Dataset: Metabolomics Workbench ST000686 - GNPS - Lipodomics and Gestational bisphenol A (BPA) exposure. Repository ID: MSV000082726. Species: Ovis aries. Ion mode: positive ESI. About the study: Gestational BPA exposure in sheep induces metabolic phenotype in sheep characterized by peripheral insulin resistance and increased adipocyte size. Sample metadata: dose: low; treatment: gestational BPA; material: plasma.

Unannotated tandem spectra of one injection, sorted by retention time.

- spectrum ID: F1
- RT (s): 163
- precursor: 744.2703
184.073(2)
337.023(4)
393.086(4)
469.118(3)
525.178(7)
581.241(7)
637.310(1)
643.314(3)
659.287(56)
660.291(2)
662.297(3)
684.453(2)
700.282(17)
744.265(100)
//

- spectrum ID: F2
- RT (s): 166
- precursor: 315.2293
91.053(2)
93.061(2)
105.036(1)
149.060(3)
150.026(1)
151.026(1)
175.149(1)
185.133(1)
214.956(1)
270.279(1)
283.221(5)
297.245(2)
297.263(1)
315.228(100)
//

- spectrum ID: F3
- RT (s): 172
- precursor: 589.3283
59.063(34)
529.222(1)
531.275(1)
589.326(100)
//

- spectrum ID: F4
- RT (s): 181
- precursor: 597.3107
59.063(14)
184.072(2)
269.133(2)
403.209(4)
455.135(41)
473.143(2)
493.261(1)
511.267(2)
515.196(1)
537.151(1)
537.244(3)
537.285(14)
595.557(2)
597.309(100)
//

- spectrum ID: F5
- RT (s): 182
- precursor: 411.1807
105.070(6)
119.085(4)
133.065(100)
135.080(9)
135.117(4)
261.104(12)
315.311(7)
329.244(10)
333.275(8)
337.291(7)
351.299(5)
361.308(9)
379.326(11)
411.179(87)
//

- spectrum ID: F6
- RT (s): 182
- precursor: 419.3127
71.089(8)
127.111(3)
127.149(3)
149.023(11)
167.032(6)
184.070(6)
227.123(2)
251.049(13)
275.167(7)
293.173(3)
345.143(11)
363.178(11)
381.300(12)
419.313(100)
//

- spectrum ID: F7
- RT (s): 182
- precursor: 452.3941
89.061(19)
133.086(30)
177.111(11)
183.042(9)
195.123(8)
229.002(13)
239.148(100)
417.329(9)
435.161(38)
435.364(51)
452.390(96)
//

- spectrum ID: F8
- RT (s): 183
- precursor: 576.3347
119.085(55)
133.064(5)
235.145(5)
243.101(6)
261.114(2)
263.126(10)
279.125(3)
307.117(5)
397.201(19)
411.179(5)
517.270(4)
520.315(3)
531.272(100)
576.332(59)
//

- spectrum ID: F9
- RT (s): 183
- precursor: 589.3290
59.062(42)
119.092(1)
309.204(10)
531.272(2)
589.328(100)
//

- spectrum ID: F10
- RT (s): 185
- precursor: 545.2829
119.085(8)
133.065(3)
133.101(5)
165.028(5)
183.041(15)
229.002(35)
379.110(8)
425.214(5)
435.168(100)
441.210(5)
485.205(7)
486.306(7)
487.231(8)
545.282(59)
//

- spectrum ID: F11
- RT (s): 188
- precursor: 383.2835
301.143(1)
323.225(100)
341.236(30)
359.248(2)
//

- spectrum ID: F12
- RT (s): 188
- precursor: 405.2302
253.254(1)
322.187(2)
323.224(62)
326.887(1)
327.289(2)
333.277(1)
341.236(21)
345.215(9)
359.247(3)
361.272(1)
364.250(3)
387.243(1)
387.329(2)
405.226(100)
//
